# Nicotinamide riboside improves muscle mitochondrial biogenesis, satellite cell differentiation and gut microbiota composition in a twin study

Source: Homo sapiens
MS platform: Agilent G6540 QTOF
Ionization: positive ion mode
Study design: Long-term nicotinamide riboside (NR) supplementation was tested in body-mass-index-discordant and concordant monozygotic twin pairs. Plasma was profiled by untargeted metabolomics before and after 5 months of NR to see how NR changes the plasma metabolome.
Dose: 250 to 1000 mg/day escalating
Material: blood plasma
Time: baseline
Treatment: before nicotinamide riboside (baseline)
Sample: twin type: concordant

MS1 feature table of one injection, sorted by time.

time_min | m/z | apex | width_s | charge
6.30 | 546.025 | 4.1e2 | 4 | -
6.31 | 347.065 | 1.9e3 | 4 | -
6.31 | 184.145 | 1.7e3 | 9 | -
6.31 | 492.126 | 1.6e3 | 2 | -
6.31 | 488.131 | 1.5e3 | 2 | -
6.31 | 152.032 | 1.5e3 | 3 | -
6.31 | 151.048 | 1.3e3 | 4 | -
6.31 | 337.110 | 1.2e3 | 3 | -
6.31 | 159.150 | 1.2e3 | 3 | -
6.31 | 514.107 | 1.0e3 | 4 | -
6.31 | 540.233 | 8.8e2 | 3 | -
6.31 | 499.144 | 7.1e2 | 3 | -
6.31 | 316.320 | 5.6e2 | 9 | -
6.31 | 59.060 | 4.9e2 | 24 | -
6.31 | 537.098 | 4.8e2 | 2 | -
6.31 | 521.122 | 4.4e2 | 3 | -
6.32 | 809.520 | 1.1e3 | 4 | 1
6.32 | 331.093 | 1.1e3 | 4 | -
6.32 | 432.120 | 4.5e2 | 3 | -
6.32 | 145.076 | 4.0e2 | 26 | -
6.33 | 170.128 | 5.3e2 | 9 | -
6.34 | 309.986 | 7.3e2 | 6 | -
6.34 | 658.505 | 5.0e2 | 7 | -
6.35 | 213.141 | 4.3e2 | 11 | -
6.35 | 391.340 | 4.0e2 | 6 | -
6.36 | 190.118 | 1.4e3 | 3 | -
6.36 | 64.016 | 9.5e2 | 6 | -
6.36 | 285.298 | 4.7e2 | 3 | -
6.36 | 162.076 | 4.6e2 | 6 | -
6.37 | 436.339 | 9.4e2 | 4 | -
6.37 | 708.498 | 4.8e2 | 5 | -
6.38 | 512.416 | 1.3e3 | 7 | -
6.38 | 199.130 | 8.0e2 | 8 | -
6.38 | 203.062 | 5.4e2 | 5 | -
6.38 | 251.184 | 5.2e2 | 5 | -
6.38 | 223.989 | 4.7e2 | 4 | -
6.38 | 541.447 | 4.4e2 | 30 | -
6.38 | 135.044 | 4.2e2 | 12 | -
6.38 | 196.148 | 4.0e2 | 4 | -
6.38 | 139.051 | 3.6e2 | 7 | -
6.39 | 333.302 | 4.1e2 | 7 | -
6.39 | 229.200 | 3.8e2 | 7 | -
6.40 | 493.084 | 7.3e2 | 6 | -
6.40 | 382.997 | 4.7e2 | 4 | -
6.40 | 251.152 | 4.3e2 | 4 | -
6.42 | 123.085 | 1.7e3 | 7 | -
6.42 | 716.010 | 1.0e3 | 10 | -
6.42 | 1082.998 | 8.2e2 | 9 | -
6.42 | 244.191 | 7.7e2 | 14 | -
6.42 | 428.384 | 5.4e2 | 7 | -
6.42 | 150.112 | 3.8e2 | 13 | -
6.43 | 824.070 | 1.8e3 | 3 | 1
6.43 | 370.002 | 1.1e3 | 4 | -
6.43 | 823.065 | 8.3e2 | 4 | -
6.43 | 331.054 | 5.4e2 | 7 | -
6.43 | 1080.991 | 5.3e2 | 9 | -
6.43 | 116.070 | 5.1e2 | 7 | -
6.43 | 453.394 | 3.8e2 | 12 | -
6.43 | 243.207 | 3.6e2 | 4 | -
6.44 | 1036.028 | 1.7e3 | 6 | -
6.44 | 1436.955 | 1.5e3 | 5 | 1
6.44 | 690.023 | 1.4e3 | 7 | -
6.44 | 1058.010 | 7.8e2 | 7 | -
6.44 | 1404.018 | 7.6e2 | 6 | 1
6.44 | 235.094 | 6.2e2 | 6 | -
6.44 | 1421.989 | 5.8e2 | 4 | -
6.44 | 1434.958 | 5.6e2 | 6 | -
6.44 | 1075.978 | 5.6e2 | 7 | -
6.44 | 1223.008 | 5.4e2 | 2 | -
6.44 | 875.512 | 4.4e2 | 5 | 2
6.44 | 1065.494 | 4.1e2 | 2 | -
6.44 | 891.986 | 3.6e2 | 3 | -
6.45 | 1435.961 | 1.0e3 | 4 | -
6.45 | 1382.035 | 7.9e2 | 6 | -
6.45 | 150.077 | 6.5e2 | 3 | -
6.45 | 72.080 | 4.9e2 | 5 | -
6.45 | 675.674 | 4.7e2 | 11 | -
6.45 | 1090.951 | 4.6e2 | 7 | -
6.45 | 146.082 | 4.5e2 | 8 | -
6.45 | 1057.005 | 4.0e2 | 7 | -
6.45 | 340.353 | 4.0e2 | 9 | -
6.45 | 125.071 | 3.7e2 | 9 | -
6.45 | 1233.518 | 3.7e2 | 6 | 2
6.46 | 1383.033 | 1.6e3 | 6 | -
6.46 | 303.026 | 4.5e2 | 7 | -
6.46 | 746.945 | 4.3e2 | 6 | -
6.46 | 729.969 | 4.0e2 | 7 | -
6.46 | 1427.999 | 4.0e2 | 10 | 1
6.46 | 788.964 | 4.0e2 | 5 | -
6.46 | 312.328 | 3.8e2 | 6 | -
6.46 | 112.040 | 3.6e2 | 5 | -
6.47 | 1092.952 | 9.0e2 | 7 | 1
6.47 | 1035.027 | 6.6e2 | 6 | -
6.47 | 1076.988 | 5.6e2 | 6 | -
6.47 | 639.107 | 5.5e2 | 7 | -
6.47 | 1408.027 | 5.1e2 | 7 | -
6.47 | 468.092 | 5.0e2 | 4 | -
6.47 | 1060.517 | 4.7e2 | 5 | -
6.47 | 337.142 | 4.2e2 | 3 | -
6.47 | 1459.941 | 3.7e2 | 7 | 1
